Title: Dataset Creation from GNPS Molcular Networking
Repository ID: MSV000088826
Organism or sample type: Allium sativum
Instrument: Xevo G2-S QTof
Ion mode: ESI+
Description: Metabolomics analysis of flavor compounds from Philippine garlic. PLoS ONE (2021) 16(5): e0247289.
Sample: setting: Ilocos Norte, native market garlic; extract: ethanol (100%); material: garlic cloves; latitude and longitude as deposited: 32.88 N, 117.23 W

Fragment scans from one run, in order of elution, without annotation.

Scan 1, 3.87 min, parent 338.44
S (> 50 %): 83.08, 97.10, 338.34 | M (15–50 %): 69.07, 81.07, 93.07, 95.08, 100.07, 107.08, 109.10, 111.11, 114.09, 121.10, 123.12, 125.13, 135.12, 139.11, 142.12, 149.13, 163.15, 301.07, 303.31, 321.31 | W (≤ 15 %): 55.05, 79.05, 85.10, 128.11, 170.16

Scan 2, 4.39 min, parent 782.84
S (> 50 %): 184.07, 782.57 | W (≤ 15 %): 185.08

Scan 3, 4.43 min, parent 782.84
S (> 50 %): 184.07, 782.57 | W (≤ 15 %): 185.08

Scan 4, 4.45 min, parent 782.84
S (> 50 %): 184.07, 782.57 | W (≤ 15 %): 185.08

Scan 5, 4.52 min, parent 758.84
S (> 50 %): 184.07 | M (15–50 %): 758.57 | W (≤ 15 %): 185.08

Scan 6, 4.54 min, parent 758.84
S (> 50 %): 184.07, 758.57 | W (≤ 15 %): 185.08

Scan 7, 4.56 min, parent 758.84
S (> 50 %): 184.07, 758.57 | W (≤ 15 %): 185.08

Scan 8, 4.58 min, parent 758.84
S (> 50 %): 184.07, 758.57 | W (≤ 15 %): 185.08

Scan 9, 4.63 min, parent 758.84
S (> 50 %): 184.07, 758.57 | W (≤ 15 %): 185.08

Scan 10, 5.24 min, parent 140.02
S (> 50 %): 98.96 | M (15–50 %): 57.93, 100.96 | W (≤ 15 %): 59.93, 61.00, 61.93, 99.97, 101.96, 102.95, 115.06, 116.97

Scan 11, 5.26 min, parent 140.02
S (> 50 %): 98.96 | M (15–50 %): 57.93, 100.96 | W (≤ 15 %): 59.93, 99.97, 101.95, 102.95, 116.97

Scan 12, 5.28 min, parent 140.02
S (> 50 %): 98.96 | M (15–50 %): 57.93, 100.96 | W (≤ 15 %): 59.93, 61.92, 98.04, 99.96, 101.96, 102.95, 116.97

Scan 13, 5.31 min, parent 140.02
S (> 50 %): 98.96 | M (15–50 %): 57.93, 100.96 | W (≤ 15 %): 59.93, 61.92, 99.97, 101.95, 102.95, 116.97

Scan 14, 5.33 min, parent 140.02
S (> 50 %): 98.96 | M (15–50 %): 57.93, 100.96 | W (≤ 15 %): 59.93, 61.92, 99.96, 101.96, 102.95, 116.05

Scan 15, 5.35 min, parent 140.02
S (> 50 %): 98.96 | M (15–50 %): 57.93, 100.96 | W (≤ 15 %): 59.93, 99.96, 101.96, 102.95

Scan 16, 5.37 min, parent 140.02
S (> 50 %): 98.96 | M (15–50 %): 57.93, 100.96 | W (≤ 15 %): 59.93, 99.96, 101.96, 102.95, 116.97

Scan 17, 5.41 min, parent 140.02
S (> 50 %): 98.96 | M (15–50 %): 57.93, 100.96 | W (≤ 15 %): 59.93, 61.00, 61.93, 99.96, 101.96, 102.95

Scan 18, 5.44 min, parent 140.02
S (> 50 %): 98.96 | M (15–50 %): 57.93, 100.96 | W (≤ 15 %): 59.93, 99.97, 101.96, 102.95, 116.97

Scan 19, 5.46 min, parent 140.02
S (> 50 %): 98.96 | M (15–50 %): 57.93, 100.96 | W (≤ 15 %): 59.93, 61.93, 99.96, 101.96, 102.95, 116.97

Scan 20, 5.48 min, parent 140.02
S (> 50 %): 98.96 | M (15–50 %): 57.93, 100.96 | W (≤ 15 %): 59.93, 99.20, 99.96, 101.95, 102.95, 116.97

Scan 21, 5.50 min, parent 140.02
S (> 50 %): 98.96 | M (15–50 %): 57.93, 100.96 | W (≤ 15 %): 59.93, 61.00, 99.96, 101.63, 101.95, 102.95
